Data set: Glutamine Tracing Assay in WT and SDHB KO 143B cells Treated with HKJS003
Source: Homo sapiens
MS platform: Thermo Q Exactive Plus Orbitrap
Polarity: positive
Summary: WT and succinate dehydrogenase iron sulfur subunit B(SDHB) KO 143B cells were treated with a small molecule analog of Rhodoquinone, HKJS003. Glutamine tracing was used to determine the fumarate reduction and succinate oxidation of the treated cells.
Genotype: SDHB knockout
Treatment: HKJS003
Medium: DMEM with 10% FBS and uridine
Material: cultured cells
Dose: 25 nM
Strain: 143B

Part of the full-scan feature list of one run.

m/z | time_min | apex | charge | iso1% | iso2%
120.087 | 4.86 | 3.0e5 | - | - | -
89.055 | 4.86 | 2.9e5 | - | - | -
178.087 | 4.86 | 2.2e5 | - | - | -
161.107 | 4.86 | 2.0e5 | - | - | -
120.090 | 4.86 | 1.6e5 | - | - | -
119.073 | 4.86 | 1.5e5 | - | - | -
244.064 | 4.86 | 1.4e5 | - | - | -
105.045 | 4.86 | 1.2e5 | - | - | -
120.038 | 4.86 | 1.1e5 | - | - | -
251.054 | 4.86 | 9.3e4 | - | - | -
120.100 | 4.86 | 9.1e4 | - | - | -
189.123 | 4.86 | 8.8e4 | - | - | -
227.139 | 4.86 | 7.4e4 | - | - | -
160.079 | 4.86 | 7.3e4 | - | - | -
774.636 | 4.86 | 7.0e4 | - | - | -
106.066 | 4.86 | 6.6e4 | - | - | -
346.161 | 4.86 | 6.5e4 | - | - | -
383.218 | 4.86 | 6.4e4 | - | - | -
213.094 | 4.86 | 6.1e4 | - | - | -
198.112 | 4.86 | 5.3e4 | - | - | -
136.064 | 4.86 | 5.1e4 | - | - | -
259.069 | 4.86 | 4.4e4 | - | - | -
87.056 | 4.86 | 4.3e4 | - | - | -
196.111 | 4.89 | 1.4e5 | - | - | -
105.070 | 4.89 | 1.4e5 | - | - | -
350.121 | 4.89 | 1.2e5 | - | - | -
211.054 | 4.89 | 1.2e5 | - | - | -
404.218 | 4.89 | 9.2e4 | - | - | -
304.059 | 4.89 | 8.9e4 | - | - | -
214.065 | 4.89 | 8.3e4 | - | - | -
387.085 | 4.89 | 7.7e4 | - | - | -
113.035 | 4.89 | 7.4e4 | - | - | -
141.102 | 4.89 | 7.1e4 | - | - | -
788.612 | 4.89 | 6.9e4 | - | - | -
217.118 | 4.89 | 6.3e4 | - | - | -
351.133 | 4.89 | 5.4e4 | - | - | -
584.172 | 4.89 | 5.0e4 | - | - | -
478.147 | 4.89 | 4.8e4 | - | - | -
215.158 | 4.89 | 4.5e4 | - | - | -
209.154 | 4.89 | 4.1e4 | - | - | -
